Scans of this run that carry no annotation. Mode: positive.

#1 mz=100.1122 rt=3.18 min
53.0414=4; 55.0576=100; 83.0875=78; 100.1141=67

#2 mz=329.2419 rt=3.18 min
62.0664=2; 63.0644=1; 80.9782=1; 96.0905=1; 98.9847=8; 145.0966=1; 174.9922=4; 176.9889=3; 183.0802=1; 250.9941=3; 251.0047=2; 252.9989=5; 270.1459=2; 287.1530=1; 311.2915=1; 311.3251=2; 312.1562=1; 312.1836=1; 312.2954=4; 329.2419=100

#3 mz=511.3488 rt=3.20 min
59.0624=16; 313.2844=2; 348.2251=1; 368.2890=2; 378.3536=1; 407.2502=1; 420.3506=1; 451.2506=3; 451.3061=2; 493.3419=3; 511.3539=100

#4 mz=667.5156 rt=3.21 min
100.1122=1; 308.2300=1; 309.2094=16; 323.2246=17; 367.2882=1; 383.2464=4; 413.2695=1; 563.2510=1; 568.4912=1; 607.3956=2; 607.4962=14; 635.5402=1; 667.5178=100

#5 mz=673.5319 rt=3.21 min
100.1128=4; 329.2415=100; 367.2818=15; 389.2614=4; 574.4033=26; 613.4102=4; 613.4909=3; 613.5099=5; 637.4056=2; 673.5317=72

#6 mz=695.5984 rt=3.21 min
350.3045=14; 351.3079=100; 367.2812=2; 580.5339=23; 635.3492=4; 635.4024=4; 635.4474=9; 635.4669=3; 695.5967=44

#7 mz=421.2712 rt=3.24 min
84.0860=4; 88.1171=2; 113.0004=19; 140.0086=3; 150.0283=3; 169.0258=88; 256.9961=5; 285.9751=2; 300.9854=3; 314.0167=5; 322.3117=2; 326.0537=3; 360.9564=3; 403.3480=4; 404.1494=5; 421.2699=100

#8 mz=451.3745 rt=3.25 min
59.0632=6; 60.0830=4; 61.0850=1; 100.1165=2; 151.0726=2; 247.2428=4; 350.2137=8; 352.1643=1; 352.1961=1; 391.2507=1; 391.2731=4; 392.2816=1; 415.3419=2; 416.3511=6; 416.3694=1; 451.3727=100

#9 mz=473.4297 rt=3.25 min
88.0768=25; 88.1135=71; 413.2682=3; 473.4235=100

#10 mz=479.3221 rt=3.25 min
59.0628=20; 88.0747=13; 88.1134=100; 89.0802=2; 89.1172=28; 309.2106=2; 443.3705=5; 461.3598=3; 461.3821=12; 461.4101=2; 479.3253=81

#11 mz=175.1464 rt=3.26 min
91.0521=4; 131.0842=5; 133.0744=37; 133.1000=28; 175.1500=100

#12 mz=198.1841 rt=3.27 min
58.0716=8; 59.0615=7; 83.0878=9; 84.0842=22; 85.0433=9; 96.9983=19; 97.0360=5; 97.0972=13; 98.9777=12; 99.0527=5; 111.0755=5; 114.0280=91; 114.0635=11; 115.0881=12; 123.0765=6; 139.0460=19; 139.0943=6; 139.1426=6; 156.0751=74; 156.1064=11; 156.1772=11; 157.0135=8; 163.1457=9; 181.0605=5; 181.0789=5; 181.1264=5; 181.1560=27; 198.1856=100

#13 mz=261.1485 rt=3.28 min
54.9911=6; 83.0034=5; 98.9757=100; 99.9793=27; 140.0011=26; 140.9683=5; 141.0048=44; 141.0377=10; 143.0564=4; 148.0908=5; 158.9911=6; 158.9996=6; 159.0330=22; 159.9949=12; 160.0062=8; 160.0229=4; 160.0356=23; 160.0675=4; 174.1310=4; 177.0721=13; 181.1568=4; 200.0562=9; 201.0215=5; 201.0686=22; 220.0530=10; 227.1589=10; 244.1892=36; 261.1514=17

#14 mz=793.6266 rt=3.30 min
113.1302=6; 149.0249=6; 163.1428=4; 184.0763=15; 185.0807=12; 221.1714=50; 244.1954=8; 250.1790=48; 266.1684=7; 266.1862=7; 334.2991=8; 362.2971=13; 386.3155=7; 386.3364=4; 391.2795=14; 391.2902=3; 408.3074=100; 408.3391=6; 413.2809=4; 646.1533=8; 673.3925=3; 731.4462=3; 733.3361=11; 733.3789=3; 733.4420=11; 775.5693=18; 776.5703=20; 793.6301=72

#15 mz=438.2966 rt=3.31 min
100.1146=2; 112.9997=14; 169.0258=69; 239.1482=9; 355.1644=2; 393.2897=5; 403.3547=3; 421.2705=100; 421.3541=5; 438.2960=30

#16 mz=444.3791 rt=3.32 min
59.0630=37; 100.1123=4; 165.0907=1; 185.1204=1; 277.2116=1; 315.1763=5; 324.2266=1; 353.3022=1; 363.3416=1; 377.3130=1; 377.3514=1; 381.3652=4; 384.2451=1; 391.3548=1; 399.2461=5; 409.3615=1; 427.3047=3; 444.3776=100

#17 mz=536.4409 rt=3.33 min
59.0627=5; 100.1127=5; 140.0695=1; 146.1533=3; 281.0509=7; 395.3557=2; 399.0398=2; 419.3476=8; 442.3659=6; 459.3227=2; 460.3745=25; 476.2933=4; 478.3868=67; 518.4647=2; 519.4410=3; 536.4360=100

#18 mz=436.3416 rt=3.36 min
71.0875=2; 88.1143=1; 113.1327=2; 149.0228=54; 167.0326=11; 261.1464=3; 279.1606=10; 391.2834=58; 419.3140=3; 436.3391=100

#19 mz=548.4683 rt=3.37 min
95.0871=2; 100.1132=4; 109.1016=2; 119.0839=2; 123.1205=4; 163.1149=4; 251.2031=30; 261.2260=2; 279.2231=5; 279.2363=14; 305.2380=2; 389.3412=4; 419.3111=2; 433.3342=6; 489.2367=3; 489.2641=4; 495.4179=14; 513.4272=14; 531.4412=81; 548.4650=100

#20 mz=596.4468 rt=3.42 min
88.1132=4; 100.1124=9; 405.3752=2; 433.3491=2; 435.3438=3; 449.3570=4; 497.4659=2; 515.4783=3; 525.4622=9; 543.4735=24; 561.4855=100; 578.4947=4; 579.4948=49

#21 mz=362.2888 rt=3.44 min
67.0557=5; 69.0750=5; 71.0896=4; 79.0561=4; 81.0726=6; 95.0852=4; 97.1045=4; 107.0848=4; 109.1033=6; 125.0963=6; 135.0772=6; 154.1208=12; 155.1057=30; 158.1307=6; 171.1047=5; 175.1599=4; 176.1654=5; 186.1490=42; 187.1326=12; 241.9841=7; 253.2557=17; 279.1512=6; 279.1850=13; 302.0446=4; 327.2877=76; 345.1665=5; 345.3003=62; 362.2909=100

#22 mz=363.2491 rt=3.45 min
84.0814=5; 149.0219=12; 151.0877=4; 155.1165=4; 177.1708=5; 182.9890=5; 187.1449=6; 198.9833=16; 204.1645=3; 218.0874=7; 220.1118=4; 242.9933=5; 251.1264=6; 251.1590=4; 262.1268=8; 262.1565=14; 264.1350=11; 279.1900=3; 280.1737=15; 280.2003=9; 303.0132=5; 303.1396=4; 328.2894=13; 328.3039=9; 346.0097=17; 346.2973=9; 346.3226=4; 363.2473=100

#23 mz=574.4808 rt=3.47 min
149.1321=2; 277.2168=20; 279.2305=17; 303.2378=3; 451.3608=3; 455.3556=3; 459.3324=2; 460.3507=3; 473.3607=9; 521.4300=8; 539.4423=16; 556.4382=3; 557.4550=87; 574.4763=100

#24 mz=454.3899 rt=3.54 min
221.2231=2; 279.2273=3; 301.1392=5; 401.3431=7; 413.2657=100; 419.3525=12; 437.3603=10; 454.3928=8

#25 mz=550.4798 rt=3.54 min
88.1117=19; 100.1147=4; 135.1141=2; 221.0778=3; 251.1989=3; 317.1107=4; 318.1159=2; 321.2732=2; 377.1378=2; 378.1431=3; 385.3417=2; 403.3479=4; 403.3608=5; 409.3657=2; 421.3343=3; 431.2420=2; 463.3344=3; 463.3751=19; 487.4512=4; 489.2552=4; 490.2566=11; 490.2731=9; 497.4368=9; 506.4065=4; 515.4373=6; 515.4543=12; 533.4525=66; 550.4811=100

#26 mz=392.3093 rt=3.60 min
57.0727=2; 71.0869=4; 113.1325=2; 149.0231=100; 150.0263=51; 167.0335=13; 168.0369=7; 262.1523=2; 279.1589=4; 280.1623=8

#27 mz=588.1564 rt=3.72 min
73.0489=4; 135.0620=33; 197.0789=5; 326.9658=52; 341.0130=4; 387.0059=6; 388.9731=7; 388.9852=3; 398.9987=3; 403.0352=18; 415.0370=56; 465.0555=11; 476.9992=3; 477.0543=100; 481.0732=8; 481.0930=4; 493.0832=28; 553.1136=18; 571.1321=18; 571.4202=2; 588.1547=38

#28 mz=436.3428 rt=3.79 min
71.0866=2; 100.1138=2; 113.1337=4; 149.0235=60; 167.0339=11; 261.1480=4; 279.1583=13; 391.2835=73; 419.3245=2; 436.3394=100

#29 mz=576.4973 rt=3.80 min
279.2316=24; 305.2475=2; 411.3312=3; 445.3701=3; 447.3497=3; 523.4485=6; 541.4630=17; 559.4685=100; 576.4932=77

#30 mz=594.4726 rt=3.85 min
81.0752=1; 83.0890=1; 100.1124=11; 137.1002=1; 137.1331=1; 149.1009=1; 161.1384=1; 173.1368=1; 175.1435=1; 184.0787=1; 263.2372=1; 266.9968=1; 279.2307=17; 281.2548=1; 405.3654=2; 417.3665=1; 431.3744=1; 445.3588=3; 477.3905=31; 495.4039=4; 505.4244=1; 513.4642=6; 523.4449=3; 541.4501=4; 541.4721=2; 559.4655=27; 577.4851=14; 594.4732=100

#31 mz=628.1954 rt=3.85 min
73.0488=2; 207.0322=7; 223.0636=28; 241.0741=3; 266.9994=21; 281.0513=21; 297.0839=9; 341.0168=19; 355.0705=96; 371.1014=100; 389.1130=3; 429.0891=18; 445.1205=31; 593.1536=9; 611.1682=6; 628.1931=57

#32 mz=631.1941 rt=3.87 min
223.0631=13; 224.0653=10; 225.0619=10; 266.9979=7; 268.0001=7; 268.9956=8; 269.9972=6; 281.0486=6; 282.0511=7; 283.0481=8; 342.0168=7; 343.0142=8; 344.0169=7; 355.0697=14; 356.0708=35; 357.0679=39; 358.0680=43; 371.1024=15; 372.1011=42; 373.0978=49; 374.0982=56; 432.0850=12; 446.1195=8; 447.1172=10; 448.1190=20; 596.1567=12; 614.1630=8; 631.1918=100

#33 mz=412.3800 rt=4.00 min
88.0771=13; 88.1133=100; 100.1125=20; 325.2862=2; 412.3802=12

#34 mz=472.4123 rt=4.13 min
59.0636=22; 60.0861=5; 83.0871=3; 88.1173=5; 100.1131=27; 101.1178=22; 102.1291=100; 165.1300=3; 227.1985=16; 391.3859=7; 395.3544=6; 409.3826=6; 409.4102=7; 413.2603=23; 413.2841=10; 414.2674=43; 437.3813=5; 437.3958=5; 437.4137=5; 455.3237=3

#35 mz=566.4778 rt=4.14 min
88.0776=2; 88.1129=30; 147.1170=1; 161.1330=1; 165.0904=1; 243.2099=1; 279.1947=1; 293.2074=1; 307.2267=1; 321.2389=1; 335.2487=1; 369.3512=34; 391.3213=1; 419.3518=4; 461.3641=2; 479.3717=22; 531.4092=1; 564.6727=1; 566.4727=100

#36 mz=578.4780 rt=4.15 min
100.1123=4; 153.0554=2; 165.0906=2; 251.1654=2; 265.1792=2; 279.1925=2; 279.2328=2; 280.2373=3; 293.2082=3; 293.2427=2; 307.2277=2; 321.2386=3; 335.2587=2; 391.3191=3; 419.3531=16; 449.3620=4; 461.3604=10; 463.3831=2; 479.3735=69; 525.4656=6; 543.4740=20; 561.4850=70; 578.4763=100

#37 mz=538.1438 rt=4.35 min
191.0009=3; 207.0320=49; 223.0631=100; 281.0507=100; 297.0822=12; 299.0615=18; 415.0412=3; 503.1095=10; 521.1176=45; 538.1431=42

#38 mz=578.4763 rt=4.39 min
100.1129=4; 279.2341=3; 280.2341=2; 307.2659=2; 391.3577=2; 419.3531=2; 449.3674=3; 461.3652=3; 479.3735=31; 525.4631=8; 543.4766=25; 561.4846=100

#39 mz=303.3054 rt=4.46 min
88.1163=7; 93.0760=13; 121.0992=7; 123.1205=4; 138.9697=10; 149.1259=2; 163.1502=2; 181.0103=7; 220.1062=7; 220.9787=19; 285.1804=11; 303.3044=100

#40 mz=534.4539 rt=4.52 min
100.1138=23; 143.1175=4; 143.1528=5; 144.1195=10; 144.1554=3; 153.0551=4; 263.1736=4; 281.1809=3; 295.1875=5; 333.2476=3; 351.2560=6; 357.0714=20; 360.3140=3; 361.3247=3; 365.2654=4; 369.0113=6; 379.2870=4; 397.0499=14; 411.0751=3; 417.3333=9; 435.3494=58; 439.1170=20; 451.2632=5; 457.2721=3; 474.2564=10; 517.1600=11; 517.2297=7; 534.4493=100

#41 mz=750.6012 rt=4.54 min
163.0741=3; 184.0742=5; 413.2654=100; 690.3464=4

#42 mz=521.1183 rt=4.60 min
59.0684=10; 88.1175=4; 102.1260=3; 109.1047=6; 147.0658=3; 147.0710=8; 207.0355=31; 223.0482=6; 223.0652=26; 281.0507=100; 297.0733=7; 299.0585=24; 400.9822=28; 415.0596=21; 458.9261=3; 503.0913=6; 503.1214=22; 504.2918=6; 521.1147=65

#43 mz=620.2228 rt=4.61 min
83.0856=1; 100.1128=24; 104.1110=3; 184.0797=2; 272.9287=3; 298.9670=3; 525.2139=35; 537.2255=1; 537.2625=8; 555.2539=10; 555.2904=1; 560.3088=3; 602.5068=2; 603.4066=6; 620.2188=100

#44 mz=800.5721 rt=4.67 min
184.0727=13; 185.0750=1; 391.2854=2; 392.2861=3; 393.2875=2; 641.5113=3; 782.5633=49; 800.5687=100

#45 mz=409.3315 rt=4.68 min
57.0715=4; 71.0861=6; 113.1316=3; 149.0223=100; 150.0264=49; 151.0752=6; 165.0924=3; 167.0337=14; 168.0400=7; 177.0902=3; 191.1076=4; 247.1624=2; 261.1457=3; 262.1513=5; 265.1796=3; 279.1590=9; 279.1938=3; 280.1618=11; 307.2278=5; 321.2373=2; 350.3414=3; 379.2607=3; 392.2878=97; 409.3355=29

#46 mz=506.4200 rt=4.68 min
88.0785=5; 88.1140=48; 116.1079=3; 116.1453=4; 141.0537=2; 265.0606=7; 321.1250=13; 321.1482=3; 377.1886=54; 407.3506=22; 418.3748=6; 428.3420=6; 433.2486=41; 446.3634=4; 489.3117=100; 506.4164=62

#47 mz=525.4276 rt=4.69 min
59.0624=13; 88.1123=1; 100.1100=1; 104.1096=2; 184.0768=5; 490.4281=6; 525.4237=100

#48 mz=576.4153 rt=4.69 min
88.0734=1; 88.1132=20; 102.1254=2; 186.1647=2; 235.1177=2; 279.2333=4; 401.3748=1; 523.4362=7; 523.4579=5; 541.4473=13; 559.4692=48; 576.4109=100

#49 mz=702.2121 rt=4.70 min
73.0484=2; 147.0650=3; 149.0443=2; 207.0322=7; 221.0838=3; 223.0638=27; 266.9988=20; 281.0513=30; 297.0826=17; 315.0929=6; 341.0183=47; 355.0698=96; 371.1013=98; 415.0354=2; 429.0887=77; 445.1199=72; 463.1305=4; 503.1057=3; 519.1350=7; 651.1477=4; 667.1741=25; 685.1843=4; 702.2109=100

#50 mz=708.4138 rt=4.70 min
88.0774=1; 88.1137=15; 345.0146=1; 357.0681=1; 358.0656=1; 359.0673=1; 373.0972=1; 375.0988=1; 433.0813=1; 449.1191=1; 621.3090=1; 673.1667=1; 708.4131=100

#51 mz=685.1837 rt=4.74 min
147.0658=7; 159.1210=5; 184.0709=22; 207.0304=4; 221.0754=11; 223.0609=30; 267.0032=11; 281.0531=5; 341.0157=56; 342.0226=9; 355.0696=52; 371.0995=13; 371.1171=8; 400.9852=14; 429.0844=60; 429.1100=6; 430.0620=6; 430.0925=16; 445.1086=40; 445.1230=20; 451.3432=12; 606.9205=10; 617.1476=10; 622.4235=7; 625.4136=42; 627.4442=14; 644.2939=100; 668.4660=11

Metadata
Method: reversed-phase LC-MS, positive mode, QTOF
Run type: pooled QC
Title: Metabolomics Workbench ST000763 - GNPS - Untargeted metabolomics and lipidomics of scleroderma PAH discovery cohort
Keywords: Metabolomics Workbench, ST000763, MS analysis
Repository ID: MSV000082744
